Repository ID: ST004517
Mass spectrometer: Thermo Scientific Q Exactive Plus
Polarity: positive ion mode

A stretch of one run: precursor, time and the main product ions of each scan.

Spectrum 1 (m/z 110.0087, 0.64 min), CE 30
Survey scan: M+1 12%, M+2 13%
70.5481 -> 100
89.0639 -> 63
89.4934 -> 66

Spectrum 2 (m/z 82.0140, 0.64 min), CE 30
56.9654 -> 4
62.0243 -> 6
71.0295 -> 100
80.0347 -> 22
82.0140 -> 5

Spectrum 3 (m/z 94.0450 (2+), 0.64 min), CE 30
50.5164 -> 2
62.0243 -> 4
71.0296 -> 100
71.5301 -> 13
72.0283 -> 6
80.0347 -> 29
80.5352 -> 4
81.0332 -> 2
82.0141 -> 1
82.5373 -> 16
83.0380 -> 2
83.5361 -> 1
91.5423 -> 3
94.0451 -> 1
100.0243 -> 7
118.0348 -> 2

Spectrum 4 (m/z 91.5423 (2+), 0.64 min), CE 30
56.9654 -> 3
58.0145 -> 3
65.0391 -> 3
71.0296 -> 3
76.0248 -> 1
76.5155 -> 2
80.0347 -> 34
80.5355 -> 5
81.0335 -> 2
82.0142 -> 20
83.0149 -> 3
89.0020 -> 2
89.0398 -> 8
91.5425 -> 6
100.0244 -> 100
101.0251 -> 13
102.0220 -> 9
102.0281 -> 2
117.0509 -> 5
117.9594 -> 3
118.0350 -> 66
119.0360 -> 8
120.0324 -> 5
123.0403 -> 8
135.0613 -> 1
136.0457 -> 17
137.0464 -> 3
141.0510 -> 5

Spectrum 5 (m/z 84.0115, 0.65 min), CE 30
56.9655 -> 4
60.9583 -> 1
60.9960 -> 1
63.0232 -> 5
71.0296 -> 1
71.9524 -> 1
72.0284 -> 100
81.0334 -> 28
84.0116 -> 4

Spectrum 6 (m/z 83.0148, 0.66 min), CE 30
62.0244 -> 6
63.0232 -> 1
71.0296 -> 100
72.0284 -> 20
80.0347 -> 24
81.0334 -> 5

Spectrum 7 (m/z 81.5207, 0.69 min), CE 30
56.9654 -> 27
62.0243 -> 5
71.0296 -> 100
79.0181 -> 1

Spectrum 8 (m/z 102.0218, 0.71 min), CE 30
54.0227 -> 77
57.0421 -> 76
66.7717 -> 79
70.2967 -> 100
81.0147 -> 71

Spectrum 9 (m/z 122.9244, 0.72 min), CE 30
54.2816 -> 100
61.7201 -> 95

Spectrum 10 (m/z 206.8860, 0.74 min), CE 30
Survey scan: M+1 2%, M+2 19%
122.9245 -> 100

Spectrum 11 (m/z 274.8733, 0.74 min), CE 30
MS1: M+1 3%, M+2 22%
122.9245 -> 100
190.9119 -> 5
206.8861 -> 2

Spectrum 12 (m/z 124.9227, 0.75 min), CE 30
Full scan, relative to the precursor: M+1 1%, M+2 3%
56.2937 -> 19
64.5795 -> 18
65.6142 -> 20
68.4084 -> 18
68.5915 -> 100
77.8465 -> 18
97.4231 -> 44

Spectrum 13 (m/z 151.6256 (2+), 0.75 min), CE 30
58.0658 -> 73
59.0736 -> 85
60.0769 -> 2
60.0814 -> 10
70.0656 -> 1
72.0812 -> 3
74.0605 -> 9
84.0809 -> 10
86.9927 -> 1
100.0243 -> 5
100.0938 -> 2
105.0032 -> 2
110.0087 -> 1
114.1277 -> 15
118.0349 -> 2
128.0192 -> 10
128.6227 -> 21
129.0204 -> 2
129.1245 -> 3
130.0863 -> 2
134.0600 -> 3
140.1069 -> 2
141.1149 -> 1
146.0299 -> 2
151.6256 -> 100
185.1644 -> 1
199.1440 -> 1
199.1803 -> 2

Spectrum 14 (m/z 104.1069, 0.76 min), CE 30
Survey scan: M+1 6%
51.4041 -> 94
56.5403 -> 76
62.8778 -> 90
70.2691 -> 83
70.8981 -> 78
89.4561 -> 100
92.3994 -> 99

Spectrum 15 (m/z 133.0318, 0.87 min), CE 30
86.0967 -> 26
87.0267 -> 13
87.0943 -> 21
87.1001 -> 100

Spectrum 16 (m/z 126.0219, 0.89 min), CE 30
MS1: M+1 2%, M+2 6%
53.9185 -> 42
59.8475 -> 39
69.5740 -> 100
79.0928 -> 39
94.8328 -> 46

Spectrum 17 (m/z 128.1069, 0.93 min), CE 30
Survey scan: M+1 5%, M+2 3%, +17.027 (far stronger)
57.6199 -> 43
61.3770 -> 44
67.6201 -> 44
69.3390 -> 56
69.3424 -> 100
83.0947 -> 45
97.4227 -> 61
97.4281 -> 56

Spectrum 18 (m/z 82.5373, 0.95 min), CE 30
55.0549 -> 9
56.9655 -> 1
62.0243 -> 2
71.0296 -> 100
72.0283 -> 4
78.0373 -> 1
80.0347 -> 33
81.0334 -> 2

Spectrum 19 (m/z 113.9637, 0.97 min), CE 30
68.7035 -> 76
68.7075 -> 100
72.1367 -> 31
84.2805 -> 33
89.2867 -> 32
90.1937 -> 37
97.4268 -> 75

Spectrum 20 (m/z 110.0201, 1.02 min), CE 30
61.5691 -> 100
67.6778 -> 84
73.1302 -> 86
80.8233 -> 94
104.3191 -> 88

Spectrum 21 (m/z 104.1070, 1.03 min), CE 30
58.5110 -> 61
59.9178 -> 64
60.8973 -> 73
69.7921 -> 100
89.2898 -> 59

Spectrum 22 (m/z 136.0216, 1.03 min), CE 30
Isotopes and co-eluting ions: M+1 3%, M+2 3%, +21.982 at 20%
58.5106 -> 25
59.6500 -> 27
80.2565 -> 38
86.2971 -> 29
95.5325 -> 29
98.5421 -> 26
136.0213 -> 100

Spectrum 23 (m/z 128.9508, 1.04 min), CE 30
50.0392 -> 70
51.0536 -> 69
53.0067 -> 71
55.9432 -> 80
61.9243 -> 64
65.0572 -> 86
67.9171 -> 66
75.8723 -> 79
83.0812 -> 100
90.0387 -> 68
95.1342 -> 74
109.9162 -> 79
112.1173 -> 80

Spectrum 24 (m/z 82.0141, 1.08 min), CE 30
55.0549 -> 4
56.9655 -> 13
62.0246 -> 4
71.0296 -> 100
80.0347 -> 36
80.0578 -> 1
82.0142 -> 3

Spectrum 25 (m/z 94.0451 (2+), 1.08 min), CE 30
53.0393 -> 22
61.4126 -> 13
67.0549 -> 58
67.1824 -> 14
70.3905 -> 29
71.0297 -> 100
78.1087 -> 14
80.0345 -> 30
82.2511 -> 15
82.5374 -> 19
99.9730 -> 14
109.8541 -> 15
110.6847 -> 16
145.0712 -> 17
147.4771 -> 16
157.0403 -> 17

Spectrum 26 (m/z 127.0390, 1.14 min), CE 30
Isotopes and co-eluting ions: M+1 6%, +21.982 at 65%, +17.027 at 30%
64.3842 -> 100
73.3704 -> 100
84.5968 -> 99

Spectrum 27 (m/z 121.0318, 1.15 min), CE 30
61.7013 -> 100
67.3775 -> 99
97.4245 -> 97
104.9418 -> 91
117.9590 -> 85

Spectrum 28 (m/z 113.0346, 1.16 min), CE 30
59.8607 -> 97
61.8067 -> 94
101.5495 -> 100

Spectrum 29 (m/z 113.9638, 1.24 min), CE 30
66.4509 -> 17
67.7068 -> 17
68.1723 -> 100
69.8425 -> 17
81.0965 -> 16
97.4256 -> 60
104.5246 -> 16
105.5967 -> 19

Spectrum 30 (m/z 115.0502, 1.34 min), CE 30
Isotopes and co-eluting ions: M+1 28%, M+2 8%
60.1199 -> 85
70.5975 -> 100
73.7435 -> 90

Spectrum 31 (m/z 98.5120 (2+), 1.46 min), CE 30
53.0392 -> 13
55.0548 -> 14
55.8763 -> 4
55.9350 -> 4
56.9429 -> 6
57.0340 -> 5
57.9353 -> 9
58.0656 -> 4
64.7825 -> 5
69.0340 -> 28
70.0656 -> 16
71.0496 -> 12
72.9376 -> 12
74.0550 -> 4
79.0546 -> 29
81.0336 -> 5
81.0702 -> 100
87.0041 -> 26
97.0097 -> 5
113.9639 -> 10
116.9655 -> 6
131.9745 -> 10
138.1021 -> 4

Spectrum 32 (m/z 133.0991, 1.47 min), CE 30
55.2825 -> 4
61.5508 -> 4
61.5546 -> 4
67.1156 -> 5
70.0737 -> 13
70.6023 -> 7
84.3767 -> 5
86.0965 -> 25
87.0999 -> 100

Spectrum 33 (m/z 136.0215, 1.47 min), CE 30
68.0491 -> 47
68.0531 -> 100
91.0547 -> 19
132.9414 -> 18
136.0215 -> 43

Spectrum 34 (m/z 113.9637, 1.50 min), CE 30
53.7074 -> 13
64.4077 -> 15
68.1741 -> 100
97.4227 -> 26
97.4281 -> 23
98.8283 -> 13
108.7596 -> 16

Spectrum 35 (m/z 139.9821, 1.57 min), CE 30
80.9454 -> 40
88.9279 -> 23
116.9661 -> 100
139.9822 -> 86

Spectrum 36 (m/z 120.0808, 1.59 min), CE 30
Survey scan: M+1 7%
56.8038 -> 100
57.2841 -> 95
102.3705 -> 96

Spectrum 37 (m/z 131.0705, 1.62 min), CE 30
57.9181 -> 2
66.7303 -> 2
68.4465 -> 1
74.7194 -> 1
86.0966 -> 100
126.4949 -> 2

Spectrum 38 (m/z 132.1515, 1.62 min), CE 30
53.4462 -> 3
70.2770 -> 4
73.7800 -> 4
84.0447 -> 4
86.0966 -> 100
97.4237 -> 4
98.9268 -> 4
103.1793 -> 5

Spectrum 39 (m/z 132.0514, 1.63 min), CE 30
52.6759 -> 4
56.6392 -> 5
56.9671 -> 4
59.1160 -> 4
68.6759 -> 10
85.9550 -> 4
86.0966 -> 100
97.4260 -> 8
117.4629 -> 4

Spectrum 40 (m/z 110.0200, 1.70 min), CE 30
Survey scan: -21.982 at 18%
51.2606 -> 90
61.1550 -> 87
61.9329 -> 99
79.6853 -> 82
95.3964 -> 100

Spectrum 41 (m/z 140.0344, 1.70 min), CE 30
116.9660 -> 75
140.0342 -> 100

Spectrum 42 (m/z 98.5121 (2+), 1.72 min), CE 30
50.7010 -> 4
53.0393 -> 9
55.0549 -> 11
55.9351 -> 4
56.9429 -> 8
57.9354 -> 6
64.7811 -> 3
69.0341 -> 10
70.0295 -> 4
70.0658 -> 17
71.0497 -> 10
71.1517 -> 5
72.9376 -> 20
77.3551 -> 4
79.0547 -> 34
81.0702 -> 100
87.0042 -> 25
88.0043 -> 9
90.9477 -> 9
97.0096 -> 4
98.5120 -> 5
101.0720 -> 4
113.9637 -> 18
115.9640 -> 5
116.9951 -> 4
119.9521 -> 4
124.3237 -> 4
131.9741 -> 14

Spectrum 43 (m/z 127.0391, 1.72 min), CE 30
53.0734 -> 39
54.5663 -> 37
69.1499 -> 100
97.4233 -> 68
103.4027 -> 47

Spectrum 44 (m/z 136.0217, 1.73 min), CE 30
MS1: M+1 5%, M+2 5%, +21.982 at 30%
52.5137 -> 38
97.4240 -> 39
120.1170 -> 37
136.0218 -> 100

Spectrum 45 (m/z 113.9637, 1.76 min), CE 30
69.4455 -> 100
80.2075 -> 39
86.8841 -> 39

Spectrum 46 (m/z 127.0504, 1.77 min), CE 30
50.3349 -> 43
59.6772 -> 46
60.6331 -> 45
66.7276 -> 41
69.5159 -> 100
93.0731 -> 43
97.4222 -> 50
97.4273 -> 49
106.0980 -> 49

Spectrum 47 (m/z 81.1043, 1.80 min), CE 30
53.0393 -> 12
56.9654 -> 6
63.0068 -> 2
65.9940 -> 3
79.0546 -> 27
81.1043 -> 100

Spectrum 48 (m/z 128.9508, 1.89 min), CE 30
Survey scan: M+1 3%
53.6466 -> 89
70.6006 -> 100

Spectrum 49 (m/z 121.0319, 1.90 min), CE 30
54.2259 -> 80
57.5464 -> 94
70.0429 -> 88
79.7513 -> 82
89.6730 -> 100

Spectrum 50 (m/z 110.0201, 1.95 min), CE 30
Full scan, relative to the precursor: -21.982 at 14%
69.7897 -> 100
73.0739 -> 75
81.8754 -> 98
89.5079 -> 79

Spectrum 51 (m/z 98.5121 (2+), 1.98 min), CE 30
53.0392 -> 8
55.0549 -> 13
56.5455 -> 4
56.9429 -> 7
57.0340 -> 8
57.9354 -> 13
69.0342 -> 4
70.0656 -> 15
70.0839 -> 5
71.0497 -> 13
72.9376 -> 19
72.9817 -> 4
79.0546 -> 30
81.0701 -> 100
81.9610 -> 3
87.0044 -> 25
88.0042 -> 8
90.9478 -> 7
97.0095 -> 5
98.5122 -> 4
113.9638 -> 18
115.9643 -> 5
116.9724 -> 4
116.9951 -> 7
117.8551 -> 4
131.9739 -> 4
133.9742 -> 4
179.6678 -> 4
